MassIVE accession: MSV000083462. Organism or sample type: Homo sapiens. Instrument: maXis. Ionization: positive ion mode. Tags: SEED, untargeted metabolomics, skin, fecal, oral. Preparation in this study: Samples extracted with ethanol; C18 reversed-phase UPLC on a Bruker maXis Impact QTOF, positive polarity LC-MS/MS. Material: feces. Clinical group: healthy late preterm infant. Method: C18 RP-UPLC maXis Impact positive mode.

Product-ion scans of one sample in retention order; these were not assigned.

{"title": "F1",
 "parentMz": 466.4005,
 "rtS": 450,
 "mz": [71.0898,85.1049,89.0638,133.0909,152.9998,177.1187,180.9971,199.0084,252.1768,283.1847],
 "i": [9.5,26.0,100.0,84.0,9.7,32.5,55.2,13.9,32.1,11.3]}

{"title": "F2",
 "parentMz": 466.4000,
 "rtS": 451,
 "mz": [71.0895,85.1055,89.0635,107.0744,133.0910,177.1186,180.9966,252.1747,274.1887,283.1840],
 "i": [19.5,22.4,98.4,8.6,100.0,26.6,31.9,18.9,6.8,15.9]}

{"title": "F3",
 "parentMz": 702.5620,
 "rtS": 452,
 "mz": [89.0634,133.0907,177.1186,183.2175,221.1461,271.2730,503.3245,685.5358,686.5372,702.5616],
 "i": [46.7,100.0,53.9,21.2,12.2,10.9,10.6,23.5,10.1,39.3]}

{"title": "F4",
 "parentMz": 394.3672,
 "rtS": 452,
 "mz": [85.1048,89.0628,133.0902,134.0950,151.1028,177.1198,195.1300,251.0897,277.1082,377.3454],
 "i": [29.3,100.0,93.2,10.9,18.0,23.4,93.7,13.4,10.7,17.0]}

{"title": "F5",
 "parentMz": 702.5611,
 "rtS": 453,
 "mz": [85.1048,89.0632,133.0906,177.1183,183.2170,221.1459,271.2721,503.3242,685.5344,702.5617],
 "i": [9.8,47.1,100.0,49.0,22.7,11.0,11.5,11.1,20.8,34.8]}

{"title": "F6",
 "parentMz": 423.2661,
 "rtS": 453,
 "mz": [89.0636,133.0906,134.9897,149.0175,153.0001,162.9851,180.9961,199.0076,221.1259,367.2075],
 "i": [12.8,9.9,10.1,7.0,47.5,34.2,100.0,16.0,4.4,8.7]}

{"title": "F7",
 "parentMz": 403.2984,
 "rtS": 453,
 "mz": [131.0899,133.1061,143.0912,145.1060,159.1225,293.2382,311.2486,400.3254,401.3283,403.2988],
 "i": [25.2,21.5,18.4,23.0,24.5,25.2,35.1,100.0,50.5,18.0]}

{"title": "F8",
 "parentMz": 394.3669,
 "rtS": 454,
 "mz": [71.0897,85.1041,89.0635,133.0898,149.0173,151.1009,177.1189,195.1294,337.2154,377.3384],
 "i": [26.1,14.3,100.0,76.5,17.1,28.8,26.0,83.3,13.0,17.7]}

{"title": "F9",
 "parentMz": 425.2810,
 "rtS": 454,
 "mz": [131.0055,134.9894,149.0176,153.0003,162.9845,180.9960,199.0072,221.1269,367.2066,425.2809],
 "i": [7.2,10.1,7.6,56.3,36.7,100.0,16.0,4.1,10.9,51.4]}

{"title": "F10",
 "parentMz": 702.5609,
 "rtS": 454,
 "mz": [89.0632,133.0907,177.1179,183.2173,221.1467,271.2726,503.3241,685.5370,686.5407,702.5613],
 "i": [48.7,100.0,51.7,24.9,13.0,9.5,12.3,20.7,9.1,35.8]}

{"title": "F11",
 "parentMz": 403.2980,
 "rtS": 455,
 "mz": [131.0900,133.1053,145.1057,159.1224,171.1220,173.1389,293.2380,311.2485,400.3264,401.3283],
 "i": [16.2,14.8,15.0,13.4,11.9,11.2,15.1,20.5,100.0,42.5]}

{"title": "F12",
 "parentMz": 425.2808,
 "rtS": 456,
 "mz": [89.0633,134.9884,153.0000,162.9850,163.9894,180.9956,181.9971,199.0069,425.2802],
 "i": [5.3,13.5,60.6,47.0,4.7,100.0,5.5,18.7,27.3]}

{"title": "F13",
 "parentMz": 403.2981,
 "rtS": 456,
 "mz": [131.0905,133.1052,145.1063,147.1223,159.1229,183.1234,311.2486,400.3256,401.2815,401.3283],
 "i": [8.5,4.4,6.7,5.1,8.8,4.7,7.9,100.0,8.7,37.7]}

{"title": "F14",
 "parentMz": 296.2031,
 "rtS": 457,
 "mz": [161.0700,181.0449,183.0850,205.0969,207.0614,233.0785,251.0890,274.1899,277.1043,296.2022],
 "i": [40.3,26.6,41.5,26.1,64.8,27.1,76.2,25.9,44.8,100.0]}

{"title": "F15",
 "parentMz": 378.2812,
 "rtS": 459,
 "mz": [89.0630,119.0888,133.0911,147.1213,171.1236,185.1369,203.1837,269.2342,287.2473,378.2825],
 "i": [100.0,25.2,64.1,23.1,23.5,23.0,26.5,27.1,25.2,77.1]}

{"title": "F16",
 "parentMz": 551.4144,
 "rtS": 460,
 "mz": [149.0170,167.0280,197.1260,206.1313,243.1504,319.2040,337.2156,338.2194,374.2702,374.7718],
 "i": [20.9,14.4,32.1,27.7,15.2,13.3,71.5,16.1,100.0,52.7]}

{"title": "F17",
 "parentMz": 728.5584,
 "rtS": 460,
 "mz": [197.1262,206.1309,243.1510,337.2154,374.2702,374.7718,375.2730,377.2780,378.2815],
 "i": [6.5,6.5,5.7,9.2,100.0,48.6,14.0,73.8,12.5]}

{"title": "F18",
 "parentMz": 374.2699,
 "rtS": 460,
 "mz": [81.0724,95.0890,131.0054,149.0169,167.0276,197.1263,319.2043,337.2149,338.2191,355.2263],
 "i": [8.5,13.0,22.7,28.7,17.7,7.8,18.3,100.0,20.0,13.8]}

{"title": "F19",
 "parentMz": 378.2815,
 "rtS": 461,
 "mz": [71.0877,85.1038,89.0627,93.0740,133.0891,151.1014,195.1282,338.2148,341.2086,378.2810],
 "i": [15.4,19.0,100.0,9.5,49.5,11.9,20.3,9.5,13.0,56.7]}

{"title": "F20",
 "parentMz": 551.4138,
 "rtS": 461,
 "mz": [149.0175,167.0275,197.1262,206.1311,243.1501,319.2050,337.2149,338.2184,374.2704,374.7713],
 "i": [18.9,11.8,29.4,27.3,15.5,12.8,73.0,12.4,100.0,45.7]}

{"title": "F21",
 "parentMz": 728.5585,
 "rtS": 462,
 "mz": [197.1260,206.1305,243.1518,337.2159,374.2703,374.7726,375.2719,377.2783,378.2818],
 "i": [7.0,10.5,6.3,11.9,100.0,50.1,13.3,96.5,14.7]}

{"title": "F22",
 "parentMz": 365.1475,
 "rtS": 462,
 "mz": [105.0376,233.0816,243.1073,317.1878,335.1996,365.1466],
 "i": [4.9,3.7,8.8,8.8,18.2,100.0]}

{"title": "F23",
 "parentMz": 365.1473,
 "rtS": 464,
 "mz": [243.1046,317.1894,335.1980,336.2028,337.2156,365.1473],
 "i": [5.5,12.2,15.8,3.9,4.0,100.0]}

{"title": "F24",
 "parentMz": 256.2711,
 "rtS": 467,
 "mz": [88.0787,102.0948,116.1131,144.1423,256.2711],
 "i": [8.5,10.7,4.6,3.6,100.0]}

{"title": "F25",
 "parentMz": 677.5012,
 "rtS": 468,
 "mz": [337.1148,338.1174,365.1469,366.1492,677.5016],
 "i": [21.3,3.2,35.5,7.4,100.0]}

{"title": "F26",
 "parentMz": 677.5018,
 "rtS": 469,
 "mz": [337.1147,338.1194,365.1469,366.1510,677.5020],
 "i": [22.8,3.7,38.1,6.4,100.0]}

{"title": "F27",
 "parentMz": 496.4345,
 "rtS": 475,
 "mz": [89.0624,133.0898,177.1185,281.1021,283.1809,479.3955,493.3267,494.3462],
 "i": [62.4,100.0,21.1,11.1,29.2,11.2,15.9,14.0]}

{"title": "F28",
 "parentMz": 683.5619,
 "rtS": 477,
 "mz": [231.1497,350.2681,350.7699,353.2761,354.2795],
 "i": [4.6,29.2,12.5,100.0,21.2]}

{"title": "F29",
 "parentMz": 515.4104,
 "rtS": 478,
 "mz": [149.0165,223.0552,231.1499,313.2137,331.2246,350.2677,350.7695,387.2527,405.2627,515.4036],
 "i": [17.3,32.1,44.5,15.4,53.2,100.0,49.0,29.9,17.9,38.3]}

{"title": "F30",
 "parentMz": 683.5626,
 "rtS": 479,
 "mz": [231.1493,350.2678,350.7700,351.2699,353.2761,354.2789],
 "i": [5.4,33.8,14.5,4.4,100.0,21.0]}
